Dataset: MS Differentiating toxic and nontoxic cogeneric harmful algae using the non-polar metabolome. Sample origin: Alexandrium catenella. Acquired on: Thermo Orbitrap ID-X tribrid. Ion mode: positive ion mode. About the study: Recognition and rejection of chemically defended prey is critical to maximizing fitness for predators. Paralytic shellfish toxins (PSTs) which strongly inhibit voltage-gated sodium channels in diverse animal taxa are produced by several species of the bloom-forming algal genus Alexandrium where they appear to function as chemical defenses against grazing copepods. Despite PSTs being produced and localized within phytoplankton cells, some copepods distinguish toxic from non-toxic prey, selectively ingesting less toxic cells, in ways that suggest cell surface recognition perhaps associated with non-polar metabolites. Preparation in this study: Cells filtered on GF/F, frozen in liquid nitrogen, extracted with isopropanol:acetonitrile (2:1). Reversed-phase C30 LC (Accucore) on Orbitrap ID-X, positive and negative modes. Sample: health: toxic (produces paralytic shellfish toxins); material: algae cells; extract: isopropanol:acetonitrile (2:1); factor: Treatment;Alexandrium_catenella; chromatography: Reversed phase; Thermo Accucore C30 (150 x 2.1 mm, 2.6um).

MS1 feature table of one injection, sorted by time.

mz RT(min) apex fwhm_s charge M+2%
1053.788 8.19 1.4e6 4 1 28
849.774 8.19 1.2e6 2 - -
902.817 8.19 1.1e6 6 1 -
1661.500 8.19 7.6e5 4 1 89
1144.927 8.19 6.7e5 6 - -
1680.427 8.19 6.0e5 4 1 -
877.805 8.19 5.1e5 12 - -
1114.901 8.20 3.2e6 4 1 35
825.695 8.20 3.2e6 6 1 17
1052.846 8.20 1.3e6 4 - -
1090.904 8.20 1.1e6 5 - -
1088.885 8.20 7.6e5 4 - -
933.858 8.20 5.6e5 3 - -
1655.418 8.20 5.3e5 5 - -
478.389 8.21 3.3e6 4 - -
1203.914 8.21 1.9e6 3 1 -
1214.932 8.21 5.6e5 5 - -
862.786 8.21 4.0e5 3 - -
1794.485 8.22 2.1e6 4 1 -
492.405 8.22 1.3e6 4 1 -
973.805 8.22 9.0e5 3 - -
1556.363 8.22 8.0e5 7 1 -
1824.494 8.22 5.7e5 2 - -
935.789 8.22 4.4e5 3 - -
900.792 8.23 4.5e6 2 - -
954.791 8.23 3.3e6 3 1 24
877.726 8.23 2.4e6 4 1 28
834.755 8.23 2.2e6 4 1 -
982.880 8.23 1.7e6 2 1 -
1632.399 8.23 5.4e5 3 - -
927.820 8.23 4.7e5 3 - -
969.867 8.24 1.9e6 3 - -
1783.481 8.24 1.4e6 3 - -
1605.380 8.24 1.4e6 3 1 52
1858.506 8.24 9.5e5 3 - -
955.763 8.24 8.4e5 11 - -
1728.506 8.24 3.5e6 5 1 18
1702.493 8.24 2.8e6 5 1 -
1806.545 8.25 3.2e6 5 - -
900.794 8.25 3.1e6 3 1 -
928.833 8.25 1.0e6 3 - -
577.519 8.26 3.3e6 6 1 -
976.833 8.26 2.3e6 6 - -
1005.868 8.26 9.9e5 8 - -
914.868 8.26 7.9e5 6 - -
930.808 8.26 7.8e5 6 - -
931.824 8.26 6.6e5 3 - -
1879.569 8.27 2.6e6 5 1 87
173.449 8.27 2.5e6 6 - -
623.503 8.27 1.6e6 5 - -
551.503 8.28 1.4e6 6 - -
905.761 8.28 1.2e6 5 - -
1860.517 8.28 1.0e6 9 - -
809.743 8.29 8.7e5 7 - -
1850.600 8.29 8.4e5 7 - -
943.715 8.29 8.2e5 6 - -
963.812 8.30 2.5e6 7 1 -
649.519 8.30 1.2e6 5 - -
173.448 8.31 2.5e6 8 - -
940.833 8.31 1.2e6 4 - -
1004.864 8.31 1.2e6 7 - -
1735.518 8.31 9.2e5 3 1 53
1152.895 8.32 2.0e6 4 1 38
1832.493 8.32 2.0e6 4 1 84
964.833 8.32 2.0e6 3 1 -
1882.581 8.32 1.3e6 12 - -
808.739 8.32 1.2e6 9 - -
938.817 8.32 9.0e5 3 - -
978.848 8.33 3.9e6 8 1 -
952.833 8.33 1.9e6 2 1 -
1806.478 8.33 1.8e6 5 1 107
1034.902 8.33 1.8e6 10 - -
1050.849 8.33 1.3e6 4 1 59
937.797 8.33 1.2e6 3 - -
851.710 8.33 8.9e5 6 - -
1780.461 8.33 7.9e5 3 1 88
936.802 8.33 7.3e5 3 - -
1758.468 8.33 6.1e5 2 - -
1868.504 8.35 2.1e6 3 1 -
1001.828 8.35 1.4e6 3 - -
1858.509 8.35 8.1e5 5 1 -
1030.880 8.35 7.3e5 3 - -
1240.947 8.35 6.0e5 3 - -
1905.585 8.35 7.7e5 3 1 88
1899.514 8.35 6.0e5 2 - -
1939.582 8.35 5.3e5 2 1 103
1216.948 8.35 4.1e5 3 - -
1002.848 8.36 2.2e6 3 1 -
1884.525 8.36 6.7e5 3 - -
1931.601 8.36 6.2e5 2 1 96
1876.499 8.36 5.5e5 4 - -
1886.533 8.36 5.5e5 3 - -
279.159 8.36 5.4e5 7 - -
953.757 8.37 4.0e6 4 1 -
796.739 8.37 9.4e5 3 - -
886.786 8.37 7.1e5 5 1 -
995.746 8.37 5.5e5 3 1 -
1068.895 8.37 4.0e5 4 1 -
391.284 8.38 4.2e6 9 1 -
492.405 8.38 1.9e6 6 1 -
458.420 8.38 6.6e5 6 - -
436.342 8.38 4.6e5 3 - -
1116.915 8.38 4.3e5 4 - -
1243.967 8.38 4.0e5 4 - -
894.755 8.39 2.1e6 2 1 -
868.739 8.39 1.4e6 2 1 -
795.727 8.39 6.0e5 6 - -
413.266 8.39 5.9e5 3 - -
1166.932 8.39 5.0e5 4 1 -
972.802 8.39 4.6e5 3 - -
1026.849 8.40 1.5e6 4 1 27
903.742 8.40 1.5e6 3 1 21
955.773 8.40 1.0e6 3 1 -
1034.911 8.40 9.3e5 3 1 -
1126.880 8.40 9.2e5 3 1 42
956.806 8.40 4.3e5 2 1 -
942.849 8.41 2.8e6 3 - -
860.770 8.41 2.6e6 4 1 -
968.864 8.41 2.4e6 3 1 31
1020.896 8.41 1.4e6 3 1 37
982.880 8.41 1.3e6 3 1 24
1832.572 8.41 1.0e6 2 - -
1780.541 8.41 1.0e6 3 1 77
1806.556 8.41 6.6e5 4 - -
1760.492 8.42 9.6e5 2 - -
835.758 8.42 9.0e5 7 - -
1114.901 8.42 8.3e5 6 - -
1753.522 8.42 5.7e5 3 - -
1734.477 8.42 5.5e5 2 1 -
869.700 8.42 5.4e5 2 - -
1709.465 8.42 4.8e5 2 - -
1242.964 8.42 4.6e5 4 - -
1755.537 8.43 3.4e6 3 1 81
1729.522 8.43 3.0e6 3 1 73
1703.507 8.43 2.5e6 4 1 -
1677.492 8.43 1.5e6 3 1 -
880.797 8.43 5.4e5 2 - -
904.833 8.44 3.6e6 5 1 -
889.797 8.44 2.1e6 5 1 -
831.740 8.44 6.8e5 2 - -
890.818 8.45 1.2e6 9 - -
891.821 8.45 1.1e6 7 - -
1239.047 8.45 7.1e5 2 - -
841.783 8.45 6.6e5 5 - -
854.759 8.46 1.8e6 4 1 -
1660.453 8.47 4.2e6 8 - -
603.535 8.47 2.4e6 5 - -
524.475 8.47 2.3e6 5 - -
1662.460 8.47 9.5e5 4 - -
1850.592 8.47 6.1e5 8 - -
855.844 8.47 5.5e5 6 - -
173.448 8.47 2.5e6 7 - -
895.843 8.47 2.4e6 6 - -
1240.052 8.47 8.7e5 4 - -
806.730 8.47 5.0e5 6 - -
829.506 8.48 5.5e5 4 - -
577.519 8.49 4.1e6 6 1 -
550.491 8.49 3.9e6 6 1 -
1024.833 8.49 1.7e6 6 1 56
604.538 8.49 1.3e6 4 - -
816.085 8.49 5.8e5 4 - -
878.817 8.50 3.4e6 2 - -
1661.457 8.50 1.7e6 7 - -
863.781 8.50 1.5e6 7 1 -
1942.522 8.50 1.5e6 4 1 -
864.802 8.50 1.1e6 7 - -
1576.448 8.50 9.0e5 3 - -
880.833 8.51 2.9e6 4 - -
1214.035 8.51 9.5e5 6 - -
1606.416 8.51 9.4e5 5 1 95
799.749 8.52 1.4e6 5 - -
852.793 8.52 1.4e6 4 - -
1280.958 8.52 1.1e6 4 1 49
1213.031 8.52 7.8e5 4 - -
1140.917 8.53 2.2e6 4 1 -
909.858 8.53 1.4e6 7 - -
801.695 8.53 1.2e6 6 1 -
1115.904 8.53 8.3e5 3 - -
916.833 8.53 4.7e5 8 - -
1731.536 8.54 3.0e6 4 1 89
878.817 8.54 2.9e6 2 1 -
908.807 8.54 2.6e6 4 1 34
881.836 8.54 1.6e6 5 - -
882.791 8.54 1.5e6 3 1 -
970.880 8.54 1.3e6 3 1 -
1710.477 8.54 1.2e6 5 1 77
927.821 8.54 8.1e5 6 - -
575.503 8.54 6.9e5 4 - -
1704.510 8.54 6.5e5 4 - -
921.713 8.54 5.5e5 3 - -
930.849 8.55 1.1e6 5 1 -
886.786 8.55 1.0e6 3 1 -
1737.496 8.56 9.9e5 3 1 -
1755.537 8.56 9.8e5 4 - -
1114.901 8.56 5.8e5 5 - -
968.864 8.57 1.4e6 5 1 -
903.741 8.58 1.1e6 3 1 -
982.880 8.58 1.0e6 4 1 -
1077.867 8.58 8.7e5 4 1 -
1213.010 8.58 5.5e5 5 - -
